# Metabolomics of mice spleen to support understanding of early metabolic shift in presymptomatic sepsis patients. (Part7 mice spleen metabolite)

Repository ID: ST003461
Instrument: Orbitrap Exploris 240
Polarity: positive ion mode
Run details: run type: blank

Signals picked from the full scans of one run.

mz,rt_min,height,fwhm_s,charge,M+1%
207.159,14.33,6.0e4,16,-,-
215.070,14.33,5.9e4,15,-,-
73.969,14.33,5.5e4,5,-,-
649.303,14.34,3.6e5,44,-,-
327.078,14.34,8.4e4,90,-,-
163.075,14.34,7.8e4,26,-,-
181.987,14.34,7.2e4,12,-,-
555.354,14.34,6.3e4,8,-,-
206.988,14.34,6.3e4,9,-,-
422.311,14.34,6.3e4,18,-,-
700.262,14.35,5.8e4,7,-,-
249.206,14.36,8.5e4,18,-,-
199.133,14.36,7.7e4,39,-,-
369.384,14.36,7.7e4,12,-,-
694.497,14.36,7.5e4,16,-,-
300.290,14.36,6.6e4,25,-,-
380.337,14.36,6.5e4,27,-,-
246.243,14.36,6.4e4,6,-,-
457.329,14.36,6.1e4,9,-,-
319.284,14.36,6.1e4,12,-,-
670.233,14.37,2.7e5,45,-,-
150.113,14.37,7.0e4,5,-,-
331.889,14.37,6.5e4,21,-,-
573.358,14.37,6.3e4,3,-,-
97.101,14.37,5.8e4,20,-,-
448.350,14.38,6.7e4,7,-,-
129.091,14.38,4.8e4,9,-,-
565.855,14.39,7.4e4,24,-,-
225.110,14.39,6.5e4,14,-,-
760.585,14.39,6.3e4,3,-,-
193.971,14.39,6.1e4,9,-,-
142.123,14.39,6.0e4,11,-,-
143.070,14.40,7.7e4,31,-,-
187.096,14.40,6.9e4,18,-,-
343.296,14.40,6.8e4,15,-,-
658.589,14.40,6.6e4,18,-,-
246.178,14.42,7.6e4,18,-,-
315.253,14.42,6.6e4,10,-,-
215.126,14.42,6.4e4,32,-,-
341.269,14.42,6.2e4,6,-,-
103.075,14.42,6.0e4,3,-,-
143.107,14.42,5.9e4,17,-,-
361.222,14.42,5.8e4,11,-,-
269.137,14.42,5.8e4,6,-,-
650.307,14.43,1.1e5,41,-,-
139.075,14.43,8.1e4,67,-,-
506.192,14.43,6.2e4,6,-,-
475.173,14.44,8.5e4,7,-,-
117.018,14.44,7.5e4,3,-,-
220.935,14.44,6.6e4,34,-,-
229.143,14.45,9.0e4,14,-,-
297.242,14.45,7.1e4,23,-,-
313.178,14.45,7.1e4,6,-,-
190.988,14.45,6.7e4,5,-,-
716.437,14.45,5.5e4,6,-,-
407.186,14.46,9.9e4,11,-,-
445.288,14.46,8.2e4,9,-,-
244.227,14.46,8.1e4,9,-,-
521.773,14.46,7.9e4,4,-,-
67.054,14.46,6.1e4,7,-,-
356.280,14.48,2.2e5,6,-,-
614.572,14.48,1.1e5,45,-,-
127.075,14.48,1.0e5,26,-,-
439.379,14.48,7.8e4,8,-,-
553.116,14.48,7.4e4,9,-,-
265.179,14.48,7.0e4,7,-,-
564.359,14.48,6.8e4,6,-,-
174.962,14.49,7.9e4,33,-,-
88.022,14.49,6.8e4,6,-,-
267.231,14.49,5.3e4,6,-,-
371.226,14.50,9.1e4,14,-,-
285.298,14.50,8.6e4,68,-,-
187.133,14.50,7.6e4,5,-,-
210.110,14.50,7.5e4,20,-,-
158.118,14.50,6.7e4,5,-,-
513.417,14.50,5.5e4,12,-,-
521.829,14.51,7.8e4,18,-,-
337.271,14.51,7.4e4,5,-,-
601.374,14.51,7.2e4,10,-,-
136.990,14.51,6.7e4,4,-,-
207.174,14.51,6.7e4,9,-,-
73.969,14.51,6.4e4,9,-,-
282.204,14.53,7.4e4,36,-,-
193.122,14.54,9.4e4,66,-,-
496.421,14.54,6.4e4,15,-,-
135.102,14.54,6.3e4,7,-,-
200.165,14.54,6.0e4,5,-,-
467.301,14.56,7.7e4,23,-,-
326.147,14.56,7.5e4,28,-,-
150.112,14.56,5.5e4,6,-,-
810.598,14.57,9.8e4,9,-,-
183.138,14.57,8.0e4,40,-,-
153.127,14.57,7.0e4,26,-,-
193.159,14.57,6.6e4,5,-,-
129.048,14.57,6.0e4,13,-,-
472.781,14.57,5.8e4,24,-,-
700.261,14.57,5.6e4,16,-,-
144.983,14.58,6.6e4,22,-,-
365.303,14.58,6.5e4,9,-,-
181.987,14.58,5.7e4,7,-,-
